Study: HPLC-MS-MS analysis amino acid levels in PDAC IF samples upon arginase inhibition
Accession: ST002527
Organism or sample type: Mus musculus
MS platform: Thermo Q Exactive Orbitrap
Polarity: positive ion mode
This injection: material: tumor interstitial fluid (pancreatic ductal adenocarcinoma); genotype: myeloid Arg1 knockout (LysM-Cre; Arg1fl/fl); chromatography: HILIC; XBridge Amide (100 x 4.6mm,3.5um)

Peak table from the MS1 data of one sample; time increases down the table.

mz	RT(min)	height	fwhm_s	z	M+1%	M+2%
78.031	9.70	2.1e5	55	-	-	-
190.002	9.70	1.5e5	42	-	-	-
183.083	9.70	1.4e5	53	-	-	-
271.972	9.70	1.0e5	11	-	-	-
144.079	9.70	9.5e4	24	-	-	-
105.038	9.72	2.4e5	21	-	-	-
147.016	9.72	2.2e5	32	-	-	-
121.974	9.72	2.0e5	51	-	-	-
284.951	9.72	1.3e5	13	-	-	-
146.013	9.74	3.4e5	20	-	-	-
162.050	9.74	3.4e5	51	-	-	-
187.022	9.74	2.8e5	10	-	-	-
269.044	9.74	1.8e5	18	-	-	-
354.008	9.74	1.8e5	44	-	-	-
176.029	9.74	1.7e5	29	-	-	-
337.989	9.74	1.7e5	46	-	-	-
105.021	9.74	1.5e5	34	-	-	-
340.072	9.74	1.0e5	20	-	-	-
145.954	9.74	8.7e4	33	-	-	-
76.479	9.74	7.4e4	13	-	-	-
206.039	9.77	2.4e5	32	-	-	-
192.159	9.77	9.1e4	7	-	-	-
75.057	9.79	3.6e5	47	-	-	-
426.986	9.79	3.0e5	58	-	-	-
148.023	9.79	2.4e5	49	-	-	-
123.003	9.79	1.3e5	55	-	-	-
64.020	9.79	8.8e4	14	-	-	-
104.973	9.79	6.5e4	8	-	-	-
186.979	9.82	3.5e5	41	-	-	-
164.948	9.82	3.1e5	37	-	-	-
160.034	9.82	3.1e5	39	-	-	-
187.017	9.82	1.5e5	10	-	-	-
200.975	9.82	1.1e5	45	-	-	-
75.063	9.82	9.1e4	18	-	-	-
104.969	9.82	9.0e4	34	-	-	-
136.048	9.84	2.7e5	54	-	-	-
188.194	9.84	1.2e5	10	-	-	-
137.943	9.84	1.0e5	5	-	-	-
82.026	9.86	9.8e5	56	-	-	-
229.025	9.86	2.3e5	44	-	-	-
106.996	9.88	8.6e5	53	-	-	-
187.025	9.88	4.3e5	11	-	-	-
269.048	9.88	3.4e5	6	-	-	-
146.024	9.88	2.7e5	24	-	-	-
186.976	9.88	2.7e5	27	-	-	-
186.963	9.88	2.6e5	7	-	-	-
269.026	9.88	2.5e5	30	-	-	-
268.966	9.88	1.8e5	14	-	-	-
64.022	9.88	1.8e5	20	-	-	-
268.879	9.88	1.4e5	32	-	-	-
351.075	9.88	1.1e5	10	-	-	-
387.003	9.88	1.1e5	21	-	-	-
166.048	9.88	7.8e4	26	-	-	-
105.495	9.91	9.3e4	26	-	-	-
146.013	9.93	2.8e5	23	-	-	-
186.808	9.93	8.0e4	17	-	-	-
329.007	9.93	7.9e4	10	-	-	-
314.991	9.93	7.6e4	10	-	-	-
62.982	9.96	7.0e5	15	-	-	-
146.014	9.96	2.2e5	16	-	-	-
186.976	9.96	2.2e5	14	-	-	-
269.161	9.96	2.0e5	25	-	-	-
351.244	9.96	7.5e4	18	-	-	-
105.004	9.98	3.2e5	31	-	-	-
305.000	9.98	2.7e5	16	-	-	-
283.018	9.98	1.9e5	16	-	-	-
136.006	9.98	1.7e5	49	-	-	-
187.064	9.98	1.6e5	53	-	-	-
105.021	9.98	1.5e5	31	-	-	-
271.972	9.98	1.1e5	18	-	-	-
105.071	9.98	1.0e5	26	-	-	-
178.925	9.98	9.0e4	8	-	-	-
77.091	9.98	8.6e4	23	-	-	-
326.982	9.98	6.8e4	11	-	-	-
97.076	9.98	4.9e4	8	-	-	-
63.997	10.00	1.2e5	13	-	-	-
178.993	10.00	1.2e5	64	-	-	-
245.957	10.00	1.0e5	33	-	-	-
104.964	10.00	9.2e4	13	-	-	-
168.064	10.00	7.3e4	10	-	-	-
145.998	10.00	5.6e4	17	-	-	-
246.951	10.03	6.5e5	55	-	-	-
160.133	10.03	4.1e5	6	-	-	-
284.993	10.03	1.7e5	27	-	-	-
186.971	10.03	1.1e5	11	-	-	-
380.027	10.03	1.0e5	13	-	-	-
408.959	10.05	7.8e5	51	1	7	-
328.953	10.05	3.6e5	52	-	-	-
396.985	10.05	1.2e5	13	-	-	-
238.966	10.05	8.6e4	13	-	-	-
490.988	10.05	7.0e4	8	-	-	-
83.021	10.05	5.3e4	15	-	-	-
453.981	10.07	6.5e5	20	-	-	-
187.007	10.07	5.6e5	14	-	-	-
246.933	10.07	4.7e5	34	-	-	-
82.945	10.07	3.8e5	57	-	-	-
187.089	10.07	3.1e5	24	-	-	-
228.983	10.07	3.0e5	24	-	-	-
306.953	10.07	2.3e5	28	-	-	-
485.985	10.07	2.3e5	10	-	-	-
268.950	10.07	1.9e5	23	-	-	-
185.165	10.07	9.6e4	95	-	-	-
269.044	10.07	9.4e4	13	-	-	-
426.931	10.07	9.4e4	11	-	-	-
212.972	10.07	8.4e4	21	-	-	-
119.058	10.07	7.8e4	13	-	-	-
80.948	10.10	1.0e6	62	-	-	-
371.977	10.10	8.7e5	21	-	-	-
328.935	10.10	4.7e5	23	-	-	-
146.025	10.10	2.5e5	19	-	-	-
410.939	10.10	2.3e5	34	-	-	-
492.941	10.10	2.0e5	21	-	-	-
129.957	10.10	1.5e5	22	-	-	-
64.018	10.10	1.5e5	19	-	-	-
249.045	10.10	1.3e5	19	-	-	-
64.022	10.10	1.3e5	14	-	-	-
64.977	10.10	8.4e4	35	-	-	-
432.920	10.10	8.3e4	16	-	-	-
62.486	10.10	5.8e4	11	-	-	-
104.988	10.12	8.7e5	7	-	-	-
64.018	10.12	4.5e5	21	-	-	-
434.984	10.12	4.0e5	40	-	-	-
350.918	10.12	2.7e5	17	-	-	-
186.903	10.12	2.1e5	11	-	-	-
286.951	10.12	2.1e5	22	-	-	-
390.993	10.12	2.0e5	27	-	-	-
130.958	10.12	1.0e5	23	-	-	-
123.971	10.12	6.8e4	23	-	-	-
94.052	10.12	6.1e4	16	-	-	-
270.977	10.15	9.1e5	41	-	-	-
147.078	10.15	1.0e5	39	-	-	-
243.965	10.15	9.2e4	17	-	-	-
469.954	10.15	8.9e4	20	-	-	-
67.042	10.15	6.6e4	74	-	-	-
349.996	10.17	2.5e5	21	-	-	-
144.985	10.17	2.1e5	23	-	-	-
189.970	10.17	8.2e4	13	-	-	-
104.953	10.19	1.9e5	13	-	-	-
105.038	10.19	1.5e5	10	-	-	-
224.951	10.19	1.3e5	33	-	-	-
426.912	10.19	5.9e4	16	-	-	-
202.959	10.22	1.4e5	9	-	-	-
178.925	10.22	9.1e4	27	-	-	-
372.981	10.22	8.1e4	13	-	-	-
106.971	10.24	7.9e5	24	-	-	-
344.984	10.24	5.1e5	61	-	-	-
267.993	10.24	4.3e5	24	-	-	-
472.939	10.24	3.6e5	17	-	-	-
227.991	10.24	3.3e5	27	-	-	-
324.907	10.24	2.3e5	13	-	-	-
147.998	10.24	1.9e5	27	-	-	-
387.951	10.24	1.6e5	26	-	-	-
472.996	10.24	1.5e5	37	-	-	-
376.341	10.24	1.5e5	38	-	-	-
450.957	10.24	1.3e5	45	-	-	-
455.960	10.24	1.2e5	14	-	-	-
458.944	10.24	1.2e5	13	-	-	-
244.959	10.24	9.4e4	29	-	-	-
120.961	10.24	8.3e4	25	-	-	-
392.915	10.24	7.7e4	12	-	-	-
406.967	10.24	7.5e4	11	-	-	-
146.980	10.24	7.2e4	17	-	-	-
270.912	10.24	7.2e4	11	-	-	-
348.925	10.24	7.1e4	9	-	-	-
329.007	10.24	4.9e4	11	-	-	-
250.949	10.26	7.1e5	17	-	-	-
376.941	10.26	2.7e5	13	-	-	-
332.952	10.26	2.2e5	17	-	-	-
124.937	10.26	1.3e5	26	-	-	-
406.909	10.26	1.1e5	16	-	-	-
148.084	10.26	1.1e5	10	-	-	-
436.962	10.26	9.9e4	10	-	-	-
414.954	10.26	8.6e4	10	-	-	-
366.891	10.26	6.7e4	12	-	-	-
210.956	10.29	5.1e5	16	-	-	-
268.915	10.29	3.2e5	24	-	-	-
134.069	10.29	2.6e5	12	-	-	-
329.967	10.29	2.1e5	17	-	-	-
202.943	10.29	2.1e5	22	-	-	-
183.974	10.29	2.1e5	36	-	-	-
152.022	10.29	1.3e5	10	-	-	-
344.910	10.29	7.7e4	16	-	-	-
80.954	10.29	7.7e4	31	-	-	-
255.097	10.29	6.5e4	19	-	-	-
338.341	10.29	5.3e4	37	-	-	-
225.944	10.29	4.7e4	16	-	-	-
205.035	10.31	9.1e5	29	-	-	-
75.057	10.31	4.3e5	14	-	-	-
180.904	10.31	3.6e5	23	-	-	-
305.949	10.31	3.2e5	19	-	-	-
294.938	10.31	2.4e5	14	-	-	-
226.930	10.31	2.3e5	16	-	-	-
247.964	10.31	2.2e5	13	-	-	-
146.925	10.31	2.1e5	22	-	-	-
258.935	10.31	1.9e5	16	-	-	-
284.888	10.31	1.8e5	12	-	-	-
227.016	10.31	1.8e5	26	-	-	-
280.091	10.31	1.7e5	7	-	-	-
265.111	10.31	1.6e5	10	-	-	-
262.907	10.31	1.5e5	24	-	-	-
